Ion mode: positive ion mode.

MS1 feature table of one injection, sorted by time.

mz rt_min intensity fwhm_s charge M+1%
607.665 16.27 6.5e1 9 - -
721.261 16.27 6.2e1 5 - -
581.228 16.27 5.4e1 5 - -
627.269 16.27 3.2e1 4 - -
1261.538 16.28 1.1e2 7 1 84
1279.545 16.28 9.8e1 6 - -
1252.504 16.28 4.3e1 6 - -
1245.546 16.29 1.2e2 7 1 82
719.283 16.29 3.6e1 6 - -
1278.519 16.29 3.2e1 6 - -
1257.542 16.30 1.3e2 7 1 79
728.281 16.30 8.8e1 6 - -
715.189 16.30 7.8e1 9 - -
1819.825 16.30 6.1e1 4 - -
1228.520 16.30 5.8e1 3 - -
1244.534 16.30 4.7e1 6 - -
1821.832 16.30 4.7e1 5 1 48
613.062 16.30 4.1e1 4 - -
716.181 16.30 3.7e1 6 - -
739.269 16.30 3.2e1 6 - -
625.278 16.30 1.2e2 4 - -
612.943 16.30 9.1e1 3 - -
643.284 16.30 8.0e1 9 - -
677.249 16.30 5.7e1 3 - -
1251.500 16.30 5.0e1 5 - -
925.630 16.30 4.3e1 7 - -
615.442 16.30 4.1e1 4 - -
594.255 16.30 3.9e1 4 - -
1277.541 16.30 3.1e1 6 - -
678.279 16.31 1.2e2 8 - -
662.287 16.31 1.1e2 7 1 65
647.287 16.31 8.6e1 6 - -
714.290 16.31 8.3e1 6 1 53
697.287 16.31 7.0e1 8 - -
1228.538 16.31 6.9e1 6 - -
613.945 16.31 6.6e1 6 2 96
741.263 16.31 6.3e1 7 - -
693.285 16.31 6.2e1 4 - -
1280.541 16.31 5.5e1 4 - -
730.289 16.31 5.2e1 6 1 58
726.282 16.31 3.9e1 7 - -
746.274 16.31 3.3e1 4 - -
710.271 16.32 7.6e1 8 - -
663.281 16.32 7.5e1 5 - -
716.304 16.32 5.6e1 5 - -
881.605 16.32 5.0e1 7 - -
614.950 16.32 4.2e1 3 - -
740.284 16.32 4.1e1 7 - -
1321.479 16.32 3.9e1 4 - -
724.279 16.32 3.8e1 5 - -
733.259 16.32 3.8e1 5 - -
595.246 16.33 1.2e2 8 - -
647.297 16.33 1.0e2 4 - -
669.261 16.33 8.3e1 6 - -
682.312 16.33 8.3e1 5 - -
698.306 16.33 8.3e1 7 - -
613.741 16.33 7.9e1 6 - -
626.276 16.33 6.6e1 8 - -
729.276 16.33 5.1e1 6 - -
661.261 16.33 3.5e1 4 - -
742.282 16.33 3.4e1 6 - -
750.174 16.33 3.1e1 5 - -
665.307 16.34 1.3e2 7 - -
666.311 16.34 9.2e1 6 - -
684.270 16.34 8.5e1 8 - -
751.162 16.34 8.1e1 5 1 44
1227.535 16.34 6.8e1 7 - -
749.160 16.34 5.8e1 6 - -
721.274 16.34 5.4e1 4 - -
744.273 16.34 5.1e1 6 - -
389.122 16.34 3.3e1 7 - -
1319.447 16.34 3.1e1 3 - -
679.285 16.35 8.9e1 7 - -
702.274 16.35 8.7e1 8 - -
703.268 16.35 7.8e1 6 - -
717.270 16.35 7.2e1 9 - -
707.280 16.35 7.0e1 8 1 53
1516.808 16.35 3.8e1 4 - -
273.122 16.35 3.1e1 8 - -
685.276 16.35 1.3e2 3 1 45
645.244 16.35 1.2e2 4 - -
659.279 16.35 8.2e1 4 - -
670.258 16.35 6.2e1 4 - -
581.237 16.35 4.7e1 5 - -
713.169 16.35 4.6e1 9 - -
837.581 16.36 4.0e1 6 - -
557.406 16.36 4.0e1 5 - -
257.120 16.36 3.4e1 5 - -
335.254 16.38 1.2e2 7 1 31
307.220 16.38 8.8e1 6 1 26
947.496 16.39 1.3e2 7 1 60
832.623 16.39 1.0e2 6 1 44
1015.440 16.39 5.5e1 5 1 78
954.595 16.39 5.2e1 7 1 73
729.482 16.39 5.1e1 6 - -
952.583 16.39 3.9e1 6 - -
541.379 16.40 8.5e1 6 1 38
554.500 16.40 5.7e1 9 - -
461.314 16.40 5.7e1 6 - -
604.258 16.40 5.7e1 4 - -
747.493 16.40 3.2e1 6 - -
940.579 16.40 3.1e1 3 - -
100.506 16.40 3.1e1 15 - -
788.597 16.41 1.2e2 6 1 49
501.350 16.41 8.5e1 5 1 32
789.597 16.41 6.9e1 6 - -
905.472 16.41 6.1e1 3 - -
901.509 16.41 4.6e1 4 - -
866.462 16.41 3.1e1 4 - -
717.559 16.41 5.2e1 7 - -
650.260 16.41 3.0e1 4 - -
900.514 16.42 9.5e1 6 1 51
793.552 16.42 4.4e1 7 1 69
188.954 16.42 3.7e1 5 - -
861.489 16.42 3.5e1 6 - -
820.456 16.43 5.2e1 7 1 59
685.278 16.43 4.9e1 5 - -
646.248 16.43 3.2e1 7 - -
607.511 16.45 3.0e1 7 - -
646.258 16.45 3.0e1 4 - -
610.036 16.46 9.9e1 4 - -
756.537 16.46 6.2e1 5 - -
749.525 16.46 5.4e1 6 1 59
111.016 16.46 5.1e1 13 - -
825.412 16.46 3.8e1 5 - -
746.578 16.46 3.8e1 8 - -
190.953 16.46 3.4e1 4 - -
606.679 16.46 4.1e1 3 - -
705.498 16.47 4.9e1 3 - -
391.273 16.47 4.1e1 4 - -
190.954 16.47 3.5e1 8 - -
808.543 16.48 4.5e1 6 1 55
142.093 16.49 4.7e1 20 - -
170.093 16.49 3.4e1 19 - -
656.525 16.50 1.3e2 5 - -
656.519 16.51 1.2e2 7 - -
661.476 16.51 4.9e1 4 - -
657.511 16.51 4.9e1 8 - -
754.504 16.51 3.1e1 8 - -
928.584 16.52 3.6e1 3 - -
579.249 16.52 1.2e2 4 - -
622.263 16.52 7.3e1 6 - -
716.550 16.52 5.1e1 6 1 58
338.277 16.52 4.6e1 3 - -
142.096 16.52 4.2e1 9 - -
740.632 16.52 3.4e1 5 - -
613.481 16.53 7.8e1 7 - -
782.535 16.53 3.4e1 5 - -
106.905 16.54 9.8e1 36 - -
617.440 16.54 4.5e1 4 - -
144.980 16.55 9.3e1 15 - -
767.461 16.55 4.6e1 4 - -
181.118 16.55 4.5e1 8 - -
764.519 16.55 3.9e1 6 - -
445.358 16.56 5.5e1 4 1 26
762.499 16.57 1.2e2 5 1 41
583.420 16.57 1.0e2 5 - -
568.467 16.57 9.0e1 6 1 43
146.978 16.57 4.8e1 17 - -
637.279 16.58 8.7e1 4 - -
103.955 16.58 7.1e1 37 - -
105.953 16.58 4.1e1 17 - -
653.277 16.58 3.8e1 3 - -
177.051 16.58 3.3e1 17 - -
346.240 16.59 9.1e1 5 - -
437.136 16.59 7.6e1 5 - -
437.143 16.60 8.8e1 7 - -
524.440 16.60 6.9e1 4 1 40
445.298 16.60 5.0e1 4 - -
480.406 16.60 4.2e1 5 - -
435.137 16.61 8.0e1 8 - -
485.371 16.61 4.5e1 6 - -
367.219 16.63 3.0e1 4 - -
814.550 16.63 3.5e1 2 - -
755.454 16.65 7.2e1 4 - -
771.435 16.65 3.8e1 4 - -
167.030 16.67 1.0e2 5 - -
413.259 16.68 3.0e1 4 - -
111.041 16.69 3.7e1 5 - -
259.183 16.70 9.4e1 5 - -
129.050 16.70 7.2e1 4 - -
147.062 16.70 4.4e1 5 - -
129.054 16.71 5.2e1 7 1 16
102.073 16.72 7.5e1 27 - -
170.090 16.72 3.2e1 16 - -
585.433 16.73 3.6e1 7 - -
182.188 16.74 3.1e1 24 1 16
655.250 16.74 4.0e1 5 - -
105.954 16.74 3.2e1 15 - -
934.635 16.76 3.4e1 5 - -
639.277 16.78 4.4e1 4 - -
610.286 16.78 3.1e1 5 - -
144.980 16.79 8.5e1 20 - -
190.956 16.79 3.3e1 11 - -
102.089 16.83 3.5e1 6 - -
655.254 16.84 3.9e1 6 - -
372.303 16.84 4.0e1 3 - -
760.211 16.84 3.8e1 9 - -
177.051 16.84 3.3e1 17 - -
108.905 16.86 8.5e1 35 - -
142.095 16.86 5.0e1 17 - -
621.262 16.87 5.7e1 12 - -
759.433 16.88 3.8e1 3 - -
622.257 16.88 3.3e1 5 - -
743.454 16.89 7.6e1 3 1 53
758.218 16.89 6.4e1 4 - -
188.955 16.89 4.1e1 23 - -
651.262 16.90 3.2e1 3 - -
759.213 16.90 5.7e1 7 - -
791.513 16.90 3.2e1 2 - -
589.476 16.91 9.2e1 5 1 33
102.076 16.92 7.2e1 3 - -
743.434 16.92 6.2e1 3 - -
658.404 16.93 9.5e1 2 1 48
699.448 16.93 6.4e1 4 - -
461.317 16.94 1.1e2 8 - -
787.458 16.94 5.2e1 3 - -
685.417 16.94 4.3e1 2 1 62
778.535 16.95 1.1e2 8 1 45
747.493 16.95 1.1e2 9 1 38
475.334 16.95 6.1e1 6 - -
645.383 16.95 4.2e1 6 - -
543.385 16.95 3.6e1 10 - -
847.553 16.95 1.1e2 6 - -
729.483 16.95 1.0e2 8 - -
337.257 16.95 6.2e1 4 - -
926.572 16.95 5.8e1 7 - -
515.362 16.95 5.6e1 7 - -
836.549 16.95 5.3e1 3 - -
605.360 16.95 4.4e1 4 - -
587.191 16.95 4.0e1 4 - -
826.531 16.96 1.1e2 6 1 50
337.265 16.97 6.8e1 5 - -
469.272 16.97 4.9e1 5 - -
820.546 16.97 4.6e1 5 - -
757.471 16.97 3.2e1 6 - -
613.433 16.98 4.8e1 5 - -
626.463 16.99 3.1e1 8 - -
308.222 17.00 1.3e2 7 - -
233.185 17.00 6.3e1 6 - -
583.418 17.00 5.2e1 5 - -
353.259 17.00 3.7e1 6 - -
775.479 17.00 3.5e1 4 - -
333.231 17.00 3.4e1 7 - -
1084.820 17.01 1.1e2 4 1 76
832.558 17.01 6.7e1 7 - -
555.396 17.01 3.0e1 5 - -
808.533 17.01 3.7e1 4 1 57
762.502 17.01 3.3e1 4 - -
810.526 17.02 6.8e1 8 - -
794.558 17.02 6.8e1 7 - -
779.539 17.02 4.7e1 4 - -
321.307 17.02 4.7e1 4 - -
645.397 17.02 3.4e1 7 - -
658.404 17.03 9.6e1 4 - -
808.543 17.03 4.7e1 7 1 46
772.473 17.03 4.5e1 4 - -
462.321 17.03 4.5e1 9 - -
686.426 17.03 4.3e1 4 1 33
720.414 17.03 4.2e1 5 - -
698.432 17.04 1.1e2 4 1 41
542.381 17.04 7.4e1 5 - -
102.071 17.04 6.2e1 5 - -
952.589 17.04 6.1e1 6 - -
703.415 17.04 5.2e1 3 - -
663.376 17.04 3.7e1 3 - -
479.321 17.04 3.7e1 5 - -
815.478 17.04 3.1e1 4 1 64
454.411 17.05 3.4e1 3 - -
190.957 17.06 3.3e1 3 - -
612.173 17.06 3.0e1 5 - -
610.171 17.06 6.2e1 5 - -
609.287 17.07 9.4e1 23 - -
622.268 17.07 3.0e1 10 - -
188.956 17.09 4.1e1 9 - -
529.379 17.10 5.4e1 4 - -
519.288 17.11 1.1e2 12 - -
570.427 17.12 5.0e1 7 - -
518.290 17.12 4.9e1 10 - -
775.524 17.12 3.0e1 5 - -
928.560 17.13 8.0e1 10 1 67
530.382 17.13 4.1e1 4 - -
236.961 17.13 3.2e1 3 - -
595.459 17.14 1.3e2 12 - -
234.961 17.14 3.6e1 7 - -
391.275 17.15 1.2e2 11 - -
267.266 17.15 5.7e1 4 - -
983.623 17.15 4.2e1 8 - -
968.599 17.15 3.3e1 4 - -
1043.470 17.16 8.3e1 17 1 65
371.307 17.16 7.4e1 8 - -
102.073 17.16 7.3e1 20 - -
109.099 17.16 4.9e1 5 - -
933.518 17.16 3.9e1 6 1 50
420.312 17.16 3.0e1 6 1 40
419.303 17.17 9.8e1 8 - -
142.094 17.17 6.7e1 9 - -
655.260 17.17 3.4e1 7 - -
111.115 17.17 1.2e2 4 - -
982.624 17.17 7.5e1 10 1 53
980.614 17.17 7.4e1 12 - -
267.261 17.17 6.2e1 3 - -
125.130 17.17 5.5e1 4 - -
616.479 17.17 5.0e1 10 - -
324.324 17.17 4.5e1 3 - -
139.146 17.17 3.4e1 3 - -
123.114 17.17 3.1e1 3 - -
975.526 17.18 1.1e2 21 - -
336.255 17.18 8.8e1 8 - -
621.257 17.18 6.5e1 19 - -
489.342 17.18 6.2e1 9 - -
848.493 17.18 5.0e1 8 - -
149.020 17.18 4.4e1 7 - -
182.185 17.18 4.0e1 20 - -
611.460 17.18 3.2e1 5 - -
234.957 17.20 3.1e1 6 - -
517.288 17.22 1.3e2 11 - -
977.531 17.22 3.1e1 11 - -
765.512 17.23 4.2e1 6 - -
928.552 17.23 1.0e2 8 - -
976.543 17.25 4.9e1 5 - -
573.475 17.25 4.5e1 3 - -
337.264 17.26 5.4e1 5 - -
757.515 17.26 3.2e1 6 - -
570.418 17.27 4.5e1 6 - -
484.380 17.27 3.0e1 4 - -
338.336 17.28 3.4e1 4 - -
771.564 17.28 3.3e1 6 - -
591.486 17.28 3.3e1 5 - -
102.090 17.28 3.2e1 6 - -
889.522 17.28 3.4e1 11 - -
975.537 17.30 7.9e1 8 - -
1043.460 17.31 4.1e1 4 1 73
596.464 17.31 4.0e1 6 - -
569.412 17.32 9.4e1 21 1 38
190.955 17.32 4.8e1 20 - -
391.279 17.32 4.8e1 4 - -
893.486 17.32 3.2e1 12 - -
957.619 17.32 3.2e1 3 - -
188.954 17.33 4.5e1 10 - -
961.572 17.33 3.5e1 4 - -
234.959 17.33 3.4e1 8 - -
108.905 17.34 9.3e1 47 - -
585.436 17.35 5.1e1 7 - -
929.559 17.36 7.1e1 9 - -
102.086 17.36 5.5e1 6 - -
957.595 17.36 3.6e1 5 - -
519.293 17.36 3.2e1 3 - -
391.272 17.37 5.0e1 13 - -
106.905 17.38 1.0e2 38 - -
928.553 17.39 1.2e2 13 - -
860.650 17.39 5.8e1 5 1 59
933.526 17.39 4.1e1 5 - -
236.959 17.39 3.3e1 17 - -
888.520 17.39 8.8e1 14 1 39
764.524 17.40 1.3e2 8 1 47
848.493 17.40 8.8e1 9 - -
664.449 17.40 5.7e1 2 - -
747.507 17.40 4.4e1 6 - -
816.626 17.42 6.3e1 5 1 53
817.623 17.42 3.0e1 5 - -
741.475 17.43 4.1e1 5 - -
740.485 17.44 9.3e1 5 - -
700.452 17.44 7.6e1 3 1 46
503.356 17.44 6.7e1 6 - -
660.419 17.44 5.3e1 4 - -
461.305 17.44 4.1e1 4 - -
833.581 17.44 4.0e1 2 - -
658.398 17.44 3.9e1 4 - -
772.488 17.45 1.3e2 3 - -
698.438 17.45 9.0e1 3 - -
772.594 17.45 6.9e1 4 - -
543.391 17.45 6.3e1 8 1 54
501.347 17.45 5.9e1 4 1 31
780.539 17.45 3.8e1 4 - -
750.503 17.45 3.6e1 7 - -
307.219 17.45 7.7e1 4 - -
102.071 17.45 5.9e1 9 - -
778.512 17.45 3.3e1 4 - -
795.566 17.46 6.5e1 5 1 63
686.432 17.46 5.1e1 3 - -
461.315 17.46 3.9e1 4 - -
849.517 17.46 3.2e1 7 - -
633.389 17.49 6.2e1 4 - -
836.568 17.49 5.5e1 7 - -
684.542 17.49 5.0e1 3 1 36
651.398 17.49 4.1e1 6 - -
859.588 17.50 8.9e1 5 1 72
757.513 17.50 8.3e1 6 1 61
854.558 17.50 5.6e1 4 - -
333.239 17.50 5.0e1 5 - -
611.449 17.50 4.8e1 4 - -
864.571 17.50 3.8e1 4 1 58
654.507 17.50 3.3e1 4 - -
229.136 17.50 3.2e1 7 - -
775.524 17.50 7.2e1 5 - -
838.559 17.50 5.4e1 6 - -
640.518 17.50 4.6e1 4 - -
333.233 17.50 3.7e1 6 - -
490.343 17.50 3.5e1 5 - -
